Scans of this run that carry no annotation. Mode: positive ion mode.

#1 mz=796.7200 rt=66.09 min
[551.505, 100.0]
[550.525, 76.2]
[523.492, 66.2]
[496.482, 60.1]
[497.478, 57.6]
[522.492, 48.3]
[579.584, 40.8]
[525.511, 32.9]
[524.499, 30.9]
[779.759, 26.9]
[578.576, 23.5]
[495.469, 21.4]
[549.523, 20.4]
[521.504, 13.9]
[184.018, 10.9]
[655.591, 7.1]
[737.565, 6.8]
[459.267, 6.5]
[577.551, 6.1]
[552.153, 4.9]
[537.484, 4.1]

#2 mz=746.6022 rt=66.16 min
[184.017, 100.0]
[605.582, 69.5]
[703.503, 13.4]
[606.350, 3.2]

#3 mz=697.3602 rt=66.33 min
[680.233, 100.0]
[323.298, 94.0]
[340.047, 20.8]
[305.322, 12.6]
[678.960, 12.1]
[311.228, 7.5]
[573.498, 7.4]
[599.621, 5.7]
[680.972, 4.1]

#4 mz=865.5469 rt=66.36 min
[491.537, 100.0]
[473.537, 55.0]
[340.019, 10.8]
[848.570, 10.1]
[847.807, 3.7]
[806.736, 3.1]

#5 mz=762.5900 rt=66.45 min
[183.997, 100.0]
[577.549, 27.1]
[184.996, 22.0]
[185.985, 8.1]
[378.271, 4.1]

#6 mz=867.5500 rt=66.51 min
[493.542, 100.0]
[491.497, 93.1]
[782.598, 68.0]
[475.531, 67.8]
[492.554, 54.4]
[473.542, 51.0]
[808.796, 49.7]
[474.521, 34.8]
[850.608, 32.4]
[849.778, 20.7]
[807.674, 18.1]
[585.431, 13.5]
[339.981, 12.9]
[342.055, 11.4]
[611.581, 7.1]
[607.626, 6.8]
[341.004, 6.7]
[563.582, 4.7]
[848.962, 4.0]
[836.815, 3.5]
[522.656, 3.5]
[639.658, 3.4]
[682.738, 3.3]
[597.727, 3.1]
[510.922, 3.0]

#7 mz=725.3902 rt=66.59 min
[364.244, 100.0]
[351.327, 75.1]
[365.253, 74.7]
[666.510, 68.5]
[708.400, 42.9]
[362.250, 31.5]
[707.543, 31.5]
[333.306, 22.3]
[361.276, 18.7]
[339.987, 15.4]
[682.521, 11.7]
[627.525, 9.3]
[601.624, 8.6]
[266.278, 3.0]

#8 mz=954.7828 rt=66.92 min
[672.499, 100.0]
[671.493, 44.7]
[626.516, 44.1]
[650.519, 35.8]
[604.534, 25.0]
[351.226, 21.3]
[603.534, 19.4]
[649.513, 17.8]
[625.506, 15.7]
[265.250, 13.6]
[352.230, 12.1]
[121.100, 8.5]
[95.084, 7.1]
[815.285, 6.5]
[674.244, 6.2]
[164.208, 5.1]
[619.419, 5.1]
[417.301, 5.0]
[458.872, 5.0]
[400.018, 4.9]
[182.846, 4.7]
[471.112, 4.4]
[110.117, 4.3]
[669.282, 4.3]

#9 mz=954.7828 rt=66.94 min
[672.545, 100.0]
[609.544, 83.0]
[697.563, 71.4]
[626.628, 63.6]
[937.852, 59.2]
[671.530, 54.2]
[625.552, 39.8]
[673.592, 10.2]
[351.192, 8.1]
[650.558, 7.5]
[698.575, 6.6]
[352.228, 5.8]
[695.491, 5.6]
[604.579, 5.4]
[603.672, 4.6]
[607.699, 4.0]
[649.604, 3.4]

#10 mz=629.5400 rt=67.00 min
[341.283, 100.0]
[342.284, 43.0]
[345.251, 23.6]
[343.282, 23.4]
[271.208, 9.2]
[289.209, 8.0]
[611.567, 7.1]
[267.227, 4.7]
[203.196, 4.0]
[327.218, 3.6]
[555.552, 3.4]
[270.265, 3.3]
[163.113, 3.3]
[173.084, 3.1]
[347.288, 3.1]
[187.105, 3.0]

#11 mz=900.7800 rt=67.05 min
[883.772, 100.0]
[601.527, 12.5]
[627.563, 10.1]
[626.519, 8.6]
[550.504, 8.6]
[551.513, 8.6]
[600.534, 7.9]
[865.781, 7.7]
[578.540, 6.9]
[603.626, 6.2]
[579.550, 6.0]
[577.500, 5.4]
[554.503, 5.3]
[655.579, 5.2]
[553.522, 4.8]
[629.571, 4.8]
[628.638, 4.1]
[645.455, 3.5]
[549.596, 3.2]
[599.561, 3.0]

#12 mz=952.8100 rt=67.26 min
[935.858, 100.0]
[653.595, 35.0]
[652.587, 27.1]
[605.593, 23.4]
[604.581, 20.7]
[603.595, 9.3]
[651.604, 6.9]
[917.810, 3.8]

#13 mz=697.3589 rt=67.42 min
[680.165, 100.0]
[323.286, 92.7]
[339.957, 24.3]
[305.278, 16.6]
[311.334, 9.1]
[678.858, 8.8]
[573.559, 6.9]
[387.355, 4.9]
[591.747, 3.5]
[599.624, 3.2]
[312.310, 3.0]

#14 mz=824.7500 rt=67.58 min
[579.533, 100.0]
[551.515, 99.1]
[550.524, 96.9]
[524.518, 95.9]
[578.560, 89.8]
[525.504, 81.3]
[523.529, 37.2]
[549.541, 28.4]
[807.781, 26.4]
[577.560, 22.9]
[552.515, 8.8]
[553.547, 7.9]
[806.741, 6.5]
[580.234, 4.4]

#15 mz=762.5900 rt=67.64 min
[184.032, 100.0]
[185.017, 21.4]
[577.567, 21.1]
[186.013, 9.0]
[378.258, 3.1]

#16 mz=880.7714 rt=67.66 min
[535.551, 100.0]
[598.525, 70.6]
[597.534, 55.8]
[863.828, 47.9]
[626.568, 28.6]
[623.535, 26.8]
[625.567, 26.7]
[599.539, 18.9]
[624.556, 15.0]
[609.576, 12.7]
[600.536, 12.1]
[576.637, 8.0]
[621.509, 7.2]
[821.772, 6.6]
[627.533, 4.6]
[311.202, 4.2]
[575.618, 4.2]
[604.676, 3.2]

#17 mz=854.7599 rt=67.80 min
[509.540, 100.0]
[597.537, 50.3]
[837.810, 34.9]
[571.528, 32.5]
[599.556, 26.4]
[572.531, 15.0]
[598.553, 13.4]
[600.566, 13.1]
[609.562, 12.8]
[625.563, 6.1]
[311.234, 5.4]
[595.559, 4.6]
[573.561, 4.4]
[626.574, 3.7]
[549.555, 3.0]

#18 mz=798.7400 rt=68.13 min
[525.540, 100.0]
[524.557, 88.0]
[553.582, 65.7]
[552.577, 52.5]
[523.556, 27.5]
[551.570, 13.6]
[496.504, 6.9]
[497.515, 6.0]
[581.594, 3.7]

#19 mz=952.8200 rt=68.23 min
[935.833, 100.0]
[653.598, 47.7]
[603.563, 33.9]
[606.595, 25.2]
[607.590, 22.3]
[605.596, 8.0]
[917.835, 4.9]
[651.573, 4.0]
[936.549, 3.5]

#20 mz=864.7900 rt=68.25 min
[565.540, 100.0]
[564.543, 89.5]
[591.561, 70.4]
[579.554, 68.6]
[578.562, 57.7]
[590.555, 51.7]
[847.812, 47.7]
[563.556, 30.6]
[577.570, 24.4]
[605.579, 18.0]
[589.563, 15.3]
[604.571, 14.6]
[593.583, 13.4]
[550.521, 10.4]
[551.520, 10.3]
[592.556, 9.7]
[619.586, 7.1]
[864.798, 6.5]
[576.572, 5.8]
[618.610, 5.1]
[549.520, 4.3]
[603.604, 3.7]

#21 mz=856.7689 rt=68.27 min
[839.776, 100.0]
[509.516, 71.5]
[611.569, 28.5]
[597.518, 10.0]
[599.529, 7.3]
[535.523, 7.3]
[856.758, 4.0]
[601.519, 3.3]
[184.013, 3.3]

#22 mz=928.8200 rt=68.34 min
[911.804, 100.0]
[578.544, 17.9]
[579.530, 17.0]
[629.556, 15.1]
[655.561, 14.3]
[628.549, 11.4]
[654.596, 9.8]
[893.809, 6.2]
[577.535, 5.7]
[627.519, 4.9]
[605.566, 3.6]
[604.555, 3.5]

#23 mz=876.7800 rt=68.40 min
[859.801, 100.0]
[577.550, 85.3]
[603.565, 84.3]
[602.555, 44.9]
[553.553, 29.1]
[579.551, 28.0]
[552.545, 27.5]
[575.541, 24.7]
[578.551, 23.3]
[841.843, 23.2]
[576.538, 21.7]
[605.583, 19.9]
[551.526, 13.4]
[601.567, 12.1]
[574.512, 11.0]
[604.574, 10.9]
[631.661, 7.4]
[607.577, 6.2]
[591.582, 5.8]
[630.610, 5.3]
[606.590, 5.1]
[589.547, 5.1]
[573.552, 3.9]
[580.672, 3.7]
[858.917, 3.2]
[290.292, 3.2]
[860.531, 3.0]

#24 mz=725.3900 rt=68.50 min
[666.524, 100.0]
[364.267, 98.5]
[365.229, 75.3]
[351.312, 64.6]
[707.492, 47.6]
[708.403, 42.4]
[362.265, 38.8]
[361.259, 26.2]
[340.038, 18.6]
[333.337, 13.0]
[627.601, 9.5]
[601.677, 7.3]
[682.592, 5.7]
[542.613, 5.4]
[681.613, 3.9]
[600.594, 3.6]
[717.327, 3.5]

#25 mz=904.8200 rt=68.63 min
[605.591, 100.0]
[604.613, 87.9]
[887.877, 37.7]
[603.619, 25.8]
[606.325, 4.3]

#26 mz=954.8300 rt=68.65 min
[937.853, 100.0]
[607.603, 14.4]
[653.591, 14.3]
[655.606, 13.7]
[606.602, 13.3]
[654.601, 11.1]
[652.584, 8.9]
[605.591, 7.0]
[681.621, 6.6]
[633.618, 4.9]
[680.635, 4.8]
[627.582, 4.7]
[626.585, 4.5]
[632.628, 4.4]
[919.944, 3.9]
[578.585, 3.6]

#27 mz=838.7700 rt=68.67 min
[565.533, 100.0]
[564.533, 73.3]
[553.539, 42.3]
[552.528, 38.4]
[551.524, 34.8]
[539.522, 30.1]
[579.539, 29.9]
[538.517, 29.4]
[563.560, 23.6]
[653.574, 21.9]
[578.555, 19.9]
[537.499, 19.5]
[821.783, 18.2]
[567.538, 18.1]
[566.549, 16.8]
[550.528, 16.6]
[593.577, 15.2]
[592.559, 9.6]
[536.496, 8.5]
[577.549, 5.5]
[779.630, 4.6]
[549.498, 4.3]
[780.634, 3.4]
[524.615, 3.0]

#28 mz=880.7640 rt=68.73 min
[184.072, 100.0]
[580.525, 27.1]
[579.522, 18.5]
[581.526, 14.2]
[606.537, 11.1]
[605.537, 9.9]
[95.085, 9.8]
[607.543, 9.6]
[265.250, 5.0]
[313.251, 4.9]
[97.100, 4.8]
[266.255, 4.1]
[578.511, 4.0]
[599.488, 3.9]
[109.100, 3.8]
[604.525, 3.8]
[149.131, 3.5]
[123.116, 3.2]
[821.639, 3.0]

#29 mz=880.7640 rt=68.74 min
[623.550, 100.0]
[599.541, 81.5]
[625.557, 46.6]
[580.546, 26.4]
[579.584, 22.0]
[581.578, 16.0]
[863.796, 15.3]
[595.572, 11.8]
[606.591, 11.7]
[605.614, 10.6]
[577.571, 10.3]
[578.579, 9.9]
[607.575, 9.6]
[240.226, 5.3]
[821.630, 5.2]
[603.543, 4.2]
[571.519, 4.1]
[621.550, 3.3]
[604.616, 3.1]

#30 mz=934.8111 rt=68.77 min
[917.931, 100.0]
[589.664, 84.2]
[652.618, 53.2]
[674.589, 45.7]
[651.649, 43.0]
[649.642, 31.2]
[650.631, 26.1]
[675.647, 23.6]
[653.628, 21.0]
[635.707, 16.5]
[629.658, 16.4]
[625.808, 15.0]
[283.051, 12.8]
[916.921, 12.2]
[606.641, 11.8]
[604.744, 10.7]
[624.664, 10.6]
[626.669, 10.5]
[311.297, 9.9]
[630.634, 9.9]
[673.925, 9.5]
[587.643, 9.5]
[654.645, 8.6]
[286.896, 8.5]
[677.757, 7.5]
[623.680, 6.9]
[603.627, 6.3]
[648.679, 6.2]
[899.928, 5.9]
[590.546, 5.5]
[580.585, 5.2]
[602.633, 5.1]
[309.316, 4.9]
[605.596, 4.6]
[591.601, 4.5]
[601.661, 4.2]

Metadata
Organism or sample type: Homo sapiens
MS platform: LTQ Orbitrap Velos
Preparation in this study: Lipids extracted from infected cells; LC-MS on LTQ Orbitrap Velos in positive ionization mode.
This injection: dose: MOI 5; material: cells; time: 24 h post-infection; strain: 2B4; treatment: icSARS-CoV delta ORF6 mutant infection; method: lipidomics, positive ionization, LTQ Orbitrap Velos
Project: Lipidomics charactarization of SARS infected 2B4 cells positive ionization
